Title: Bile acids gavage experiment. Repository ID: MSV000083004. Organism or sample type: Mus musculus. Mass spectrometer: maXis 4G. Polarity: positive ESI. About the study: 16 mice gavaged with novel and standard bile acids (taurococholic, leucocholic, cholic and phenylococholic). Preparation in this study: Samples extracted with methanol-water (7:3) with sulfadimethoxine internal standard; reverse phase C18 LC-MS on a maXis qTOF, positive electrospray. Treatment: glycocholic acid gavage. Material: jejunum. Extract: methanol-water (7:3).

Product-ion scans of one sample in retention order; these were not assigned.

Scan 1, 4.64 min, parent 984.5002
#mz, abundance
319.239, 6.5
337.250, 9.7
462.264, 100.0
463.270, 28.9
464.271, 15.9
465.272, 6.7
480.214, 6.6
480.274, 57.4
481.277, 25.5
482.282, 4.3
483.282, 4.5
498.284, 53.8
499.289, 19.3
516.298, 19.7
517.302, 7.0
520.268, 4.2

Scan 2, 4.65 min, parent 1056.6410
#mz, abundance
462.266, 7.8
480.273, 7.2
498.289, 10.6
516.300, 22.9
517.305, 7.0
533.326, 9.0
538.279, 12.4
539.279, 4.8
565.394, 100.0
566.396, 36.6
567.399, 8.2
1031.596, 21.8
1032.594, 10.3
1033.589, 5.1
1053.581, 8.5
1054.586, 7.7

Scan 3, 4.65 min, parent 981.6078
#mz, abundance
337.251, 13.7
338.258, 5.2
462.264, 100.0
463.269, 34.6
464.271, 14.8
480.278, 72.3
481.278, 16.7
482.275, 7.8
498.285, 40.8
499.289, 10.3
500.288, 4.5
516.297, 40.7
517.302, 8.5
518.311, 4.6

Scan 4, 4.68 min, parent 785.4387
#mz, abundance
187.110, 6.5
337.248, 17.2
462.268, 87.0
463.268, 35.8
464.282, 10.7
465.279, 7.2
466.272, 4.4
480.275, 59.9
481.276, 17.2
482.269, 7.5
498.284, 60.4
499.295, 12.7
500.280, 11.0
502.255, 10.1
516.298, 52.7
517.295, 11.0
520.248, 8.1
533.321, 6.7
538.282, 100.0
539.275, 33.8
540.294, 7.0
604.176, 4.6

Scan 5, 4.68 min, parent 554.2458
#mz, abundance
104.105, 5.9
110.085, 5.9
148.006, 11.5
153.058, 5.2
159.123, 6.9
173.133, 5.3
177.061, 7.8
184.073, 15.3
185.087, 6.9
187.145, 5.9
215.145, 6.2
253.152, 6.0
337.254, 5.4
462.264, 10.4
502.252, 7.9
516.180, 5.6
519.228, 6.2
520.268, 7.0
536.243, 13.4
537.233, 9.2
538.239, 8.1
554.242, 100.0

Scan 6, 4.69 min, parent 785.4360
#mz, abundance
229.151, 5.9
337.251, 10.4
338.256, 9.7
413.268, 6.9
462.264, 91.6
463.274, 19.9
464.262, 10.4
464.289, 13.2
480.274, 63.2
481.284, 12.9
483.286, 5.9
498.287, 59.2
499.292, 10.7
500.289, 6.0
516.298, 39.2
517.311, 6.7
518.291, 9.1
520.272, 9.8
533.308, 7.6
538.279, 100.0
539.282, 39.1
540.282, 11.5

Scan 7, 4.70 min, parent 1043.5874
#mz, abundance
462.266, 26.1
480.276, 30.3
481.286, 6.0
498.290, 48.5
499.293, 13.1
500.286, 7.6
516.298, 67.4
517.304, 21.8
518.311, 10.1
523.331, 12.7
524.336, 13.8
533.324, 51.9
534.327, 9.9
538.282, 20.1
539.281, 7.3
1016.592, 6.2
1030.575, 5.6
1031.593, 100.0
1032.604, 47.7
1033.591, 20.2
1034.604, 14.0
1035.594, 9.1

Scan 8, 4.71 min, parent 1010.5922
#mz, abundance
337.251, 15.8
358.138, 4.8
462.267, 100.0
463.267, 14.7
464.279, 13.5
471.221, 11.5
480.278, 75.5
481.275, 14.5
482.297, 6.8
496.276, 5.9
496.315, 7.3
498.290, 55.5
499.290, 6.7
516.298, 23.9
517.305, 7.1
538.277, 5.8
669.360, 9.1
670.373, 5.4
699.374, 4.9
782.453, 19.2
783.434, 9.0
1010.588, 5.4

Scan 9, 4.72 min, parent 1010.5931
#mz, abundance
337.251, 11.7
358.138, 4.8
462.265, 100.0
463.274, 12.0
464.278, 22.7
471.222, 6.1
480.276, 95.8
481.278, 14.3
482.295, 9.4
496.308, 19.1
497.311, 5.0
498.286, 71.1
499.287, 12.8
516.294, 38.8
517.301, 6.3
699.380, 9.3
782.451, 10.2
1010.600, 9.0

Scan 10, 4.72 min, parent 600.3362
#mz, abundance
120.081, 5.7
129.096, 6.1
147.118, 5.5
151.076, 5.6
184.067, 4.9
197.129, 9.9
199.181, 18.7
217.129, 6.9
227.140, 8.4
227.177, 11.3
229.154, 15.5
245.127, 7.6
261.172, 4.8
263.139, 100.0
264.140, 24.1
265.141, 6.8
269.132, 6.2
338.245, 4.3
367.116, 4.3
376.215, 5.4
462.278, 6.9
555.236, 5.1

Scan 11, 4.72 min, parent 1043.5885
#mz, abundance
462.263, 23.9
463.274, 14.1
464.278, 8.3
480.276, 34.8
481.277, 15.5
498.290, 69.2
499.301, 18.6
516.297, 100.0
517.295, 16.6
518.300, 10.9
519.333, 8.3
533.326, 51.7
534.329, 31.6
535.322, 8.5
537.354, 21.1
538.285, 18.1
538.359, 9.4
1015.578, 8.5
1031.594, 97.1
1032.588, 65.7
1033.580, 28.6
1034.578, 8.8

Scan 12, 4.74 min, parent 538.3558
#mz, abundance
130.053, 13.4
147.078, 29.4
148.007, 100.0
199.146, 7.8
209.135, 11.5
213.165, 12.2
227.144, 13.2
319.240, 22.3
320.242, 6.9
337.252, 54.8
338.255, 19.9
359.234, 7.3
395.258, 20.6
413.265, 27.3
414.272, 12.0
462.269, 7.5
464.268, 14.8
483.322, 12.2
484.247, 24.6
485.249, 9.5
502.258, 14.2
520.269, 10.2
